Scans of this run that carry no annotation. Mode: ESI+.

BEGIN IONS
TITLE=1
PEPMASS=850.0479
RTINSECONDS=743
850.0530 23
809.0126 12
808.0026 100
696.0000 4
693.9949 4
675.9844 8
582.4518 3
543.9515 5
319.9322 3
243.9370 4
213.1259 3
184.0724 17
END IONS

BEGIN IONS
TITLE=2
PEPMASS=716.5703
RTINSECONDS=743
714.4998 11
713.5089 5
700.5761 6
699.5580 41
698.5571 100
696.5692 4
573.4886 9
556.5160 5
554.5203 12
537.5063 20
536.5037 58
519.5005 6
518.4964 22
507.4993 4
506.4922 11
282.2775 20
272.2543 4
265.2699 17
264.2664 89
252.2697 14
185.0741 3
184.0735 14
END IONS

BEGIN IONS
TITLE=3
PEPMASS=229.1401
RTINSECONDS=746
229.1413 100
200.9750 7
189.1091 4
187.0555 7
168.0785 8
163.9673 7
155.9710 7
149.0831 4
148.0847 7
128.9642 8
END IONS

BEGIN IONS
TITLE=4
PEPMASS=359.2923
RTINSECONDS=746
359.2910 100
357.2658 13
357.2413 6
341.3570 5
341.2381 9
339.2338 12
334.8215 4
334.1782 8
323.2481 4
320.3346 8
303.1000 7
302.1535 8
292.9065 8
289.0507 9
283.0902 8
268.0730 8
265.2570 8
226.9491 8
213.1640 8
190.9019 7
188.1524 8
137.1315 8
122.0270 11
117.9615 5
END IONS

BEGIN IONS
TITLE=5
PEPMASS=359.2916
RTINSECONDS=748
359.2904 100
357.1605 4
347.1501 4
338.8080 4
335.1501 3
330.1407 3
324.1507 4
303.0969 2
267.2629 4
247.2414 4
233.9493 4
231.0898 3
181.1187 3
END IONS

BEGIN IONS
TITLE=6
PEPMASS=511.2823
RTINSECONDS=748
511.2848 28
509.3762 3
508.5422 7
508.3071 3
495.4131 4
492.4644 4
491.4562 5
490.4669 10
487.7920 3
468.2862 5
463.1523 4
411.2262 4
324.1154 3
318.7884 4
307.1093 4
305.2388 4
299.1283 5
278.2912 5
265.2702 9
258.2097 5
255.2476 4
241.0681 3
238.2441 4
236.2323 8
177.1640 4
160.9496 14
143.9406 4
142.9379 100
END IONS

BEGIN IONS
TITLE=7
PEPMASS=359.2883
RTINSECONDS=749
359.2896 100
357.2180 13
353.8247 7
342.2483 9
273.0677 5
241.1914 6
241.0717 7
237.0014 8
190.8967 4
168.9894 6
152.8729 7
121.1054 13
END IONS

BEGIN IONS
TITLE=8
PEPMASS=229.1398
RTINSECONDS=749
229.1399 100
211.1275 5
85.1023 7
END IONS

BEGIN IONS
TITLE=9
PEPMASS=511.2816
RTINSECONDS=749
511.2837 42
509.5674 7
508.5515 7
493.4422 5
490.4692 4
382.7574 3
378.2137 3
337.2864 3
332.0949 3
265.2748 3
199.0041 4
184.0718 4
160.9480 11
144.9358 4
142.9381 100
END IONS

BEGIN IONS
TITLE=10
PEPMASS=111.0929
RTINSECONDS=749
111.0932 15
109.0409 27
109.0201 28
106.1426 19
106.0161 85
105.9532 27
100.0149 69
98.0078 21
97.0118 100
88.0064 85
END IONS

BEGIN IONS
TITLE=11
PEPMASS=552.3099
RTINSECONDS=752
550.6156 7
550.4790 5
531.4498 4
529.3105 5
514.2838 5
512.2891 15
511.2889 43
511.2077 6
498.2942 3
453.2125 4
417.3720 4
408.0938 4
325.3018 3
315.1951 4
282.2802 3
233.1805 4
229.9204 3
225.0423 5
165.0799 3
144.9368 6
142.9400 100
142.9153 3
END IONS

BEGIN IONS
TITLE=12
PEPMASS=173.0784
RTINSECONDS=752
173.0767 100
151.9344 7
144.1047 15
133.9309 6
130.0605 6
END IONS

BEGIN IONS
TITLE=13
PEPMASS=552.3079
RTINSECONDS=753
550.6140 6
550.5016 4
549.4270 4
549.3666 4
538.9947 3
531.5164 3
529.2941 11
528.9918 5
513.2924 4
512.2863 16
511.2798 57
422.1710 4
371.0970 4
285.9245 3
160.9501 7
144.9781 3
144.9376 5
142.9388 100
END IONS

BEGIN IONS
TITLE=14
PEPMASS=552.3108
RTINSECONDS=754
550.6495 10
549.4301 3
549.3193 3
539.4807 4
537.9802 3
534.2512 3
531.2613 3
530.3014 9
529.2869 15
513.2903 8
512.2941 12
511.2823 49
497.3286 4
469.3758 3
453.9528 3
449.4226 3
436.3672 5
429.9548 4
339.0422 4
313.3297 4
296.3304 4
296.2942 4
184.1965 5
144.9375 4
142.9388 100
142.9135 5
123.1104 4
END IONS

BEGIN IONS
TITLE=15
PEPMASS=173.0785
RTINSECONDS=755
173.0779 100
154.0534 5
130.0605 41
113.0401 11
END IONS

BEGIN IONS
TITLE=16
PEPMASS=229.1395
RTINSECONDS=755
229.1383 100
188.9940 12
188.9749 10
188.0866 17
185.1117 10
184.8888 14
161.9993 13
149.0729 12
142.9914 14
134.9601 15
128.9659 8
125.0655 10
118.9443 5
118.8690 10
90.9814 10
END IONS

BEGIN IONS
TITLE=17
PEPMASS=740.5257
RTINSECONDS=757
740.5280 58
738.7817 4
738.5522 6
738.5124 5
737.5727 7
737.4462 8
704.3588 3
603.5529 4
602.5264 4
601.5053 7
600.5123 42
599.5067 100
561.5133 4
461.2752 4
337.2732 7
311.3230 3
305.8377 3
263.2236 4
179.1660 4
164.9222 4
147.1255 4
139.1407 4
123.1177 9
119.0861 4
93.0702 4
90.0584 4
END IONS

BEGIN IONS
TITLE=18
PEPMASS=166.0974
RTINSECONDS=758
148.0839 53
126.1264 35
125.0911 64
124.0880 100
124.0686 26
123.0940 27
122.0595 32
120.0832 61
120.0464 21
83.0616 30
80.0523 42
END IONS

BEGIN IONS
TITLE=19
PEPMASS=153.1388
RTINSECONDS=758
153.1380 100
137.0325 7
END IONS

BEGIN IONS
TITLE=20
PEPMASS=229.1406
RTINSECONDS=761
229.1381 100
186.9756 5
186.9531 8
184.8879 8
184.8731 7
177.9554 4
163.9676 12
162.9980 5
155.0886 5
145.9564 6
138.0829 5
END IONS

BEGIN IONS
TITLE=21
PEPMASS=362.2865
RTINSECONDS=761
339.9794 4
339.7437 3
319.1894 4
307.1337 4
290.1783 5
284.2987 3
226.9515 5
196.8646 4
106.0654 100
END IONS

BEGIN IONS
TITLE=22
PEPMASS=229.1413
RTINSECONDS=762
229.1404 100
200.1003 6
184.8849 11
171.1175 5
163.9758 6
162.9093 11
159.0535 8
119.9753 9
END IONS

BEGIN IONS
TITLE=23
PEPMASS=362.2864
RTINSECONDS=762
360.2534 9
321.1750 10
319.9585 10
274.0462 19
209.0133 17
185.8830 6
158.9613 10
107.0712 10
106.0660 100
84.0945 13
END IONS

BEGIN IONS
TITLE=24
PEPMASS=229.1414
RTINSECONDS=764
229.1400 100
202.1560 7
190.1028 8
187.1096 5
186.9773 6
171.0961 7
162.0874 9
148.0816 12
142.9913 11
87.1016 9
END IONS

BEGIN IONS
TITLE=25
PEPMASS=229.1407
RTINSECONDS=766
229.1417 100
213.1134 7
181.9764 8
149.1075 8
113.0623 12
90.9743 6
END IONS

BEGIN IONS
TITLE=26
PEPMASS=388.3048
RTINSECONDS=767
388.3041 16
386.3542 11
386.2992 20
386.2503 5
381.8263 7
369.3546 4
365.6903 11
354.3201 6
295.3419 6
247.0359 5
224.0408 10
184.8885 7
147.0810 7
107.0672 7
106.0666 100
80.9482 10
END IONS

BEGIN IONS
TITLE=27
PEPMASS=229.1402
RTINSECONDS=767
229.1405 100
187.9534 5
186.9739 5
184.8893 5
181.9809 5
172.0907 4
164.9676 5
163.9653 10
150.0668 7
148.0890 4
142.0610 6
77.1018 7
END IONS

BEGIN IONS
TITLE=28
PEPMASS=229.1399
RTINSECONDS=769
229.1425 100
214.0971 5
212.1311 7
200.9721 7
190.0953 10
181.9773 7
174.1067 6
141.0935 9
126.0567 8
119.9763 14
END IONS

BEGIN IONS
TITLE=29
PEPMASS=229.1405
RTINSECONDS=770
229.1417 100
210.1330 10
190.1152 10
189.1202 7
165.9574 11
163.9657 19
163.1251 10
141.8555 10
128.9688 14
108.0827 12
END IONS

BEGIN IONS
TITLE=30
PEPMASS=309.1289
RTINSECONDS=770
309.1327 100
307.1461 6
307.1123 12
282.0385 5
265.2135 8
235.1237 8
181.0743 7
151.0345 11
END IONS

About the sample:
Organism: Mus musculus
Mass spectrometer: maXis
Sample: treatment: high-fat diet; method: reverse phase C18, ESI positive, maXis Impact HD; material: feces; extract: ethanol-water (9:1); antibiotics: none; health: SI, NASH, obese; strain: C57Bl/6; time: 11 months
Project: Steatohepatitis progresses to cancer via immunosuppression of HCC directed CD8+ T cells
